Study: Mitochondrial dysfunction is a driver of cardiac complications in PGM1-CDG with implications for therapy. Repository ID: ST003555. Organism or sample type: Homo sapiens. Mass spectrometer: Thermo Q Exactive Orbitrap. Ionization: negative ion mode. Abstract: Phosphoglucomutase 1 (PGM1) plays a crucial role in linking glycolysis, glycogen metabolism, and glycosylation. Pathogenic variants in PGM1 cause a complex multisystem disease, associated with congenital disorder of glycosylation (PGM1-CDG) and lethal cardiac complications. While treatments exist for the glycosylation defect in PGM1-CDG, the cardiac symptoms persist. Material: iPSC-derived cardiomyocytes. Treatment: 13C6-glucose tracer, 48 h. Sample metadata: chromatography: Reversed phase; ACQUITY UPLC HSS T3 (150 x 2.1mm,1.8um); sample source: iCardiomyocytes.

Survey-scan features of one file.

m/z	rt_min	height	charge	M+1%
115.921	15.14	2.5e7	-	-
115.921	15.21	2.6e7	1	1
87.045	15.23	2.0e7	-	-
141.017	15.27	2.5e7	-	-
141.017	15.34	2.4e7	-	-
115.921	15.36	2.5e7	-	-
141.017	15.41	2.5e7	-	-
116.929	15.41	1.8e7	-	-
115.921	15.42	2.4e7	-	-
141.017	15.43	2.2e7	-	-
87.045	15.43	1.9e7	-	-
116.929	15.49	1.9e7	-	-
87.045	15.51	2.1e7	-	-
141.017	15.65	1.9e7	-	-
115.921	15.74	2.6e7	-	-
87.045	15.74	2.0e7	-	-
87.045	15.76	2.0e7	-	-
141.017	15.79	1.8e7	-	-
115.921	15.80	2.5e7	-	-
87.045	15.80	2.0e7	-	-
87.045	15.88	1.9e7	-	-
212.075	15.92	2.0e7	-	-
87.045	15.93	1.9e7	-	-
115.921	15.96	2.2e7	-	-
191.020	15.98	1.5e8	1	7
87.045	15.99	2.0e7	-	-
115.921	16.00	2.4e7	-	-
141.017	16.01	1.8e7	-	-
115.921	16.09	2.5e7	-	-
116.929	16.13	1.7e7	-	-
116.929	16.22	1.8e7	-	-
87.045	16.23	1.8e7	-	-
115.921	16.27	2.7e7	-	-
87.045	16.32	1.8e7	-	-
116.929	16.39	1.7e7	-	-
115.921	16.40	2.7e7	-	-
115.921	16.42	2.8e7	-	-
87.045	16.48	1.9e7	-	-
87.045	16.56	1.8e7	-	-
159.103	16.65	3.4e7	-	-
115.921	16.68	2.7e7	-	-
116.929	16.71	1.8e7	-	-
159.103	16.72	4.5e7	-	-
87.045	16.77	2.0e7	-	-
116.929	16.78	1.8e7	-	-
115.921	16.89	3.4e7	-	-
116.929	16.90	2.0e7	-	-
115.921	16.99	3.0e7	-	-
159.103	17.01	5.9e7	1	0
115.921	17.09	3.2e7	-	-
129.056	17.12	2.0e7	-	-
159.103	17.18	3.3e7	-	-
116.929	17.19	1.8e7	-	-
129.056	17.21	3.6e7	-	-
116.929	17.21	1.8e7	-	-
159.103	17.29	2.1e7	-	-
115.921	17.30	2.6e7	-	-
115.921	17.33	3.0e7	-	-
129.056	17.34	6.2e7	1	7
129.056	17.38	5.7e7	-	-
116.929	17.43	1.9e7	-	-
87.045	17.43	1.8e7	-	-
115.921	17.50	2.7e7	-	-
115.921	17.60	2.9e7	-	-
116.929	17.60	1.8e7	-	-
129.056	17.65	2.1e7	-	-
115.921	17.88	2.7e7	-	-
129.056	17.93	4.0e7	-	-
115.921	17.93	2.4e7	-	-
115.921	17.97	2.4e7	-	-
129.056	18.02	5.2e7	1	0
115.921	18.05	2.9e7	-	-
116.929	18.05	1.8e7	-	-
129.056	18.06	5.8e7	1	0
212.075	18.21	1.8e7	-	-
87.045	18.28	1.8e7	-	-
212.075	18.36	1.9e7	-	-
115.921	18.37	2.9e7	-	-
87.045	18.42	1.8e7	-	-
115.921	18.49	3.0e7	-	-
115.921	18.51	2.5e7	-	-
212.075	18.56	1.7e7	-	-
212.075	18.66	1.8e7	-	-
141.017	18.69	1.9e7	-	-
212.075	18.84	1.8e7	-	-
115.921	18.85	2.4e7	-	-
115.921	18.88	3.0e7	-	-
141.017	18.99	2.3e7	-	-
212.075	19.06	1.8e7	-	-
141.017	19.07	3.9e7	-	-
141.017	19.10	4.2e7	-	-
115.921	19.11	4.2e7	-	-
141.017	19.13	4.7e7	-	-
141.017	19.16	5.0e7	-	-
115.921	19.16	3.9e7	-	-
130.944	19.16	1.8e7	-	-
116.929	19.27	2.5e7	-	-
130.944	19.27	1.9e7	1	1
115.921	19.28	3.7e7	-	-
116.929	19.30	2.4e7	-	-
320.062	19.31	3.7e7	1	12
116.929	19.34	2.3e7	-	-
115.921	19.36	3.7e7	-	-
116.929	19.36	2.4e7	-	-
115.921	19.40	4.2e7	-	-
141.017	19.42	5.3e7	1	5
130.944	19.48	2.1e7	-	-
115.921	19.51	5.1e7	-	-
116.929	19.51	2.9e7	-	-
116.929	19.58	2.6e7	-	-
115.921	19.60	4.5e7	-	-
87.045	19.69	1.9e7	-	-
115.921	19.75	4.1e7	-	-
116.929	19.77	2.4e7	-	-
141.017	19.79	3.6e7	-	-
115.921	19.84	3.3e7	-	-
130.944	19.87	1.9e7	-	-
212.075	19.88	1.8e7	-	-
212.075	19.95	1.8e7	-	-
141.017	19.96	3.6e7	-	-
115.921	19.99	3.5e7	-	-
116.929	20.03	2.1e7	-	-
87.045	20.05	2.0e7	-	-
130.944	20.05	1.9e7	-	-
141.092	20.07	1.8e7	-	-
115.921	20.10	3.8e7	-	-
212.075	20.10	1.8e7	-	-
116.929	20.11	1.9e7	-	-
115.921	20.13	4.1e7	-	-
141.017	20.14	3.4e7	-	-
141.092	20.21	1.8e7	-	-
115.921	20.26	3.6e7	-	-
116.929	20.26	1.9e7	-	-
87.045	20.28	2.0e7	-	-
130.944	20.33	1.9e7	-	-
115.921	20.36	3.3e7	-	-
116.929	20.36	1.9e7	-	-
141.092	20.36	1.8e7	-	-
115.921	20.38	4.0e7	-	-
141.017	20.38	3.1e7	-	-
141.092	20.39	2.2e7	-	-
116.929	20.44	2.1e7	-	-
212.075	20.44	1.8e7	-	-
115.921	20.45	3.9e7	-	-
141.092	20.46	2.1e7	1	9
115.921	20.47	3.2e7	-	-
141.017	20.47	2.7e7	-	-
116.929	20.47	1.8e7	-	-
130.944	20.49	1.8e7	-	-
141.092	20.52	2.1e7	-	-
212.075	20.58	1.8e7	-	-
116.929	20.60	1.8e7	-	-
115.921	20.61	3.4e7	-	-
87.045	20.62	2.1e7	-	-
159.103	20.63	1.9e7	-	-
141.092	20.65	2.0e7	-	-
87.045	20.66	2.2e7	-	-
212.075	20.66	1.8e7	-	-
159.103	20.67	3.0e7	-	-
115.921	20.68	3.5e7	-	-
159.103	20.72	5.9e7	-	-
159.103	20.76	9.5e7	-	-
505.989	20.82	3.2e7	1	10
115.921	20.82	2.8e7	-	-
87.045	20.84	2.5e7	-	-
115.921	20.84	2.2e7	-	-
212.075	20.87	1.9e7	-	-
159.103	20.88	1.5e8	1	9
87.045	20.94	2.6e7	-	-
159.103	20.94	1.7e8	1	9
159.103	20.98	1.4e8	-	-
212.075	21.00	1.9e7	-	-
87.045	21.04	2.2e7	-	-
212.075	21.04	1.9e7	-	-
115.921	21.16	1.9e7	-	-
212.075	21.22	1.9e7	-	-
212.075	21.27	2.0e7	-	-
115.921	21.34	2.3e7	-	-
87.045	21.34	2.1e7	-	-
115.921	21.38	2.1e7	-	-
87.045	21.40	1.9e7	-	-
212.075	21.44	2.0e7	-	-
115.921	21.48	2.6e7	-	-
159.103	21.49	2.0e7	-	-
212.075	21.60	2.0e7	-	-
115.921	21.64	2.4e7	-	-
87.045	21.64	2.0e7	-	-
212.075	21.72	2.1e7	-	-
115.921	21.78	3.1e7	-	-
159.103	21.79	2.4e7	-	-
87.045	21.79	2.2e7	-	-
115.921	21.81	2.5e7	-	-
87.045	21.86	2.1e7	-	-
212.129	21.93	5.3e7	1	0
87.045	21.96	2.1e7	-	-
212.129	21.97	5.0e7	-	-
156.103	21.98	2.0e7	-	-
212.075	21.99	2.1e7	-	-
288.181	22.03	3.3e7	1	15
115.921	22.04	3.3e7	-	-
156.103	22.04	2.6e7	1	9
159.103	22.04	2.3e7	-	-
212.075	22.04	2.2e7	-	-
212.075	22.11	2.0e7	-	-
115.921	22.18	2.9e7	-	-
115.921	22.20	2.6e7	-	-
87.045	22.20	1.9e7	-	-
159.103	22.27	2.2e7	-	-
300.254	22.39	5.9e7	1	18
141.017	22.53	2.4e7	-	-
159.103	22.53	2.0e7	-	-
115.921	22.54	3.0e7	-	-
115.921	22.57	2.6e7	-	-
87.045	22.67	2.0e7	-	-
141.017	22.72	2.4e7	-	-
141.017	22.92	2.4e7	-	-
141.092	22.93	1.8e7	-	-
115.921	22.97	3.2e7	-	-
228.124	23.03	2.5e7	1	13
196.134	23.03	1.9e7	1	12
212.129	23.09	1.4e8	1	12
115.921	23.11	3.1e7	-	-
115.921	23.14	3.0e7	-	-
333.091	23.16	2.2e7	1	17
115.921	23.19	3.1e7	-	-
212.075	23.24	2.4e7	-	-
128.108	23.29	3.2e7	1	8
254.140	23.29	2.4e7	1	15
453.297	23.29	1.9e7	1	26
226.145	23.30	5.4e8	1	13
115.921	23.30	3.8e7	-	-
130.944	23.34	1.9e7	-	-
115.921	23.38	3.3e7	-	-
141.017	23.39	2.0e7	-	-
115.921	23.46	3.1e7	-	-
141.017	23.51	2.1e7	-	-
141.017	23.58	2.3e7	-	-
87.045	23.58	2.1e7	-	-
211.134	23.59	2.8e7	1	13
115.921	23.68	3.1e7	-	-
87.045	23.68	2.1e7	-	-
266.176	23.75	1.8e7	1	17
156.103	23.78	1.8e7	1	9
141.017	23.79	2.3e7	-	-
288.181	23.79	2.0e7	1	15
115.921	23.86	2.9e7	-	-
87.045	23.87	2.1e7	-	-
115.921	23.88	2.7e7	-	-
300.254	23.92	3.4e7	1	18
141.017	23.96	2.7e7	-	-
115.921	23.96	3.0e7	-	-
141.017	24.00	2.6e7	-	-
212.075	24.01	2.6e7	-	-
87.045	24.02	2.0e7	-	-
242.140	24.05	2.2e8	1	13
141.017	24.10	2.3e7	-	-
284.259	24.14	4.5e7	1	19
141.092	24.14	1.9e7	-	-
141.092	24.17	2.1e7	1	9
115.921	24.22	2.9e7	-	-
141.017	24.22	2.4e7	-	-
141.092	24.22	2.0e7	-	-
212.075	24.23	3.3e7	-	-
269.088	24.23	1.8e7	1	8
73.029	24.29	4.6e7	1	5
115.921	24.31	3.7e7	-	-
453.297	24.35	2.8e8	1	27
170.119	24.35	6.1e7	1	11
475.279	24.35	4.2e7	1	25
130.944	24.35	2.0e7	-	-
226.145	24.36	1.4e9	1	13
73.030	24.38	1.1e8	1	4
73.030	24.40	1.1e8	-	-
437.302	24.42	3.7e7	1	25
211.153	24.43	5.6e7	1	3
115.921	24.44	3.5e7	-	-
73.030	24.45	9.1e7	-	-
115.921	24.55	3.6e7	-	-
210.150	24.56	4.4e8	1	13
284.259	24.57	1.8e7	-	-
115.921	24.64	3.1e7	-	-
156.103	24.66	3.3e7	-	-
73.030	24.66	3.2e7	-	-
156.103	24.72	6.1e7	-	-
141.017	24.75	2.1e7	-	-
115.921	24.76	4.0e7	-	-
87.045	24.76	2.1e7	-	-
130.944	24.76	2.0e7	1	1
156.103	24.82	7.1e7	-	-
115.921	24.82	3.7e7	-	-
212.075	24.83	2.7e7	-	-
156.103	24.87	7.8e7	1	9
115.921	24.87	3.4e7	-	-
87.045	24.87	2.0e7	-	-
130.944	24.88	1.9e7	-	-
311.197	24.88	1.8e7	1	17
298.202	24.93	2.8e7	1	17
115.921	25.00	3.7e7	-	-
141.092	25.03	1.8e7	-	-
115.921	25.07	4.0e7	-	-
87.045	25.07	2.0e7	-	-
130.944	25.07	1.9e7	-	-
280.192	25.08	5.0e7	1	17
141.092	25.11	7.4e7	1	9
87.045	25.12	1.9e7	-	-
141.092	25.15	7.0e7	1	9
87.045	25.16	2.0e7	-	-
141.017	25.19	2.0e7	-	-
115.921	25.26	3.8e7	-	-
87.045	25.26	2.0e7	-	-
141.017	25.30	2.2e7	-	-
141.017	25.36	2.3e7	-	-
87.045	25.40	2.6e7	-	-
240.161	25.45	1.3e8	1	14
87.045	25.45	3.8e7	-	-
342.228	25.57	2.6e7	1	19
115.921	25.61	2.8e7	-	-
141.017	25.65	2.4e7	-	-
210.150	25.69	3.9e7	-	-
87.045	25.75	2.1e7	-	-
115.921	25.76	3.3e7	-	-
282.207	25.76	3.0e7	-	-
141.017	25.76	2.3e7	-	-
115.921	25.81	2.9e7	-	-
141.017	25.86	2.4e7	-	-
115.921	25.89	3.5e7	-	-
212.075	26.05	3.4e7	-	-
115.921	26.07	3.7e7	-	-
141.017	26.07	2.3e7	-	-
115.921	26.11	2.9e7	-	-
224.166	26.12	7.1e7	1	14
385.270	26.12	3.0e7	1	22
115.921	26.13	3.3e7	-	-
141.017	26.13	2.3e7	-	-
87.045	26.21	1.9e7	-	-
212.075	26.25	3.4e7	-	-
198.186	26.29	4.0e7	1	13
115.921	26.29	3.6e7	-	-
87.045	26.30	2.0e7	-	-
293.176	26.33	2.2e7	1	18
87.045	26.38	1.9e7	-	-
115.921	26.43	3.4e7	-	-
130.944	26.43	1.9e7	-	-
343.259	26.44	2.0e7	1	20
87.045	26.47	1.9e7	-	-
141.017	26.48	2.2e7	-	-
212.075	26.53	3.2e7	-	-
399.323	26.53	2.1e7	1	24
115.921	26.58	3.4e7	-	-
280.192	26.63	4.3e7	1	17
212.075	26.63	3.5e7	-	-
353.244	26.63	2.2e7	1	20
348.265	26.66	4.4e7	1	22
115.921	26.69	3.1e7	-	-
115.921	26.74	3.2e7	-	-
341.244	26.79	2.5e7	1	19
141.017	26.79	2.2e7	-	-
87.045	26.79	2.0e7	-	-
115.921	26.80	3.3e7	-	-
212.075	26.83	3.7e7	-	-
87.045	26.88	1.9e7	-	-
265.228	26.89	3.8e7	1	17
87.045	26.94	1.9e7	-	-
115.921	26.95	3.5e7	-	-
115.921	26.98	3.4e7	-	-
87.045	27.00	2.2e7	-	-
268.192	27.00	1.8e7	1	15
367.260	27.02	2.5e8	1	22
87.045	27.02	2.3e7	-	-
87.045	27.08	2.3e7	-	-
212.075	27.10	3.7e7	-	-
115.921	27.20	3.2e7	-	-
326.306	27.21	1.0e8	1	22
212.075	27.25	3.6e7	-	-
115.921	27.26	3.3e7	-	-
399.323	27.31	3.5e7	1	24
212.075	27.33	3.7e7	-	-
130.944	27.34	1.8e7	-	-
342.228	27.36	3.0e7	1	20
212.075	27.40	3.8e7	-	-
141.017	27.40	1.9e7	-	-
230.176	27.42	3.2e7	1	14
87.045	27.42	2.0e7	-	-
115.921	27.47	3.6e7	-	-
130.944	27.47	2.0e7	1	1
210.150	27.52	1.8e7	-	-
115.921	27.56	3.4e7	-	-
130.944	27.56	1.9e7	-	-
115.921	27.61	3.4e7	-	-
141.017	27.62	1.8e7	-	-
212.075	27.68	4.2e7	-	-
326.306	27.74	4.2e7	1	21
282.207	27.76	9.3e7	1	17
87.045	27.78	2.2e7	-	-
212.075	27.87	4.2e7	-	-
87.045	28.07	1.9e7	-	-
115.921	28.10	2.7e7	-	-
87.045	28.11	2.0e7	-	-
87.045	28.16	1.9e7	-	-
282.207	28.20	1.7e8	1	17
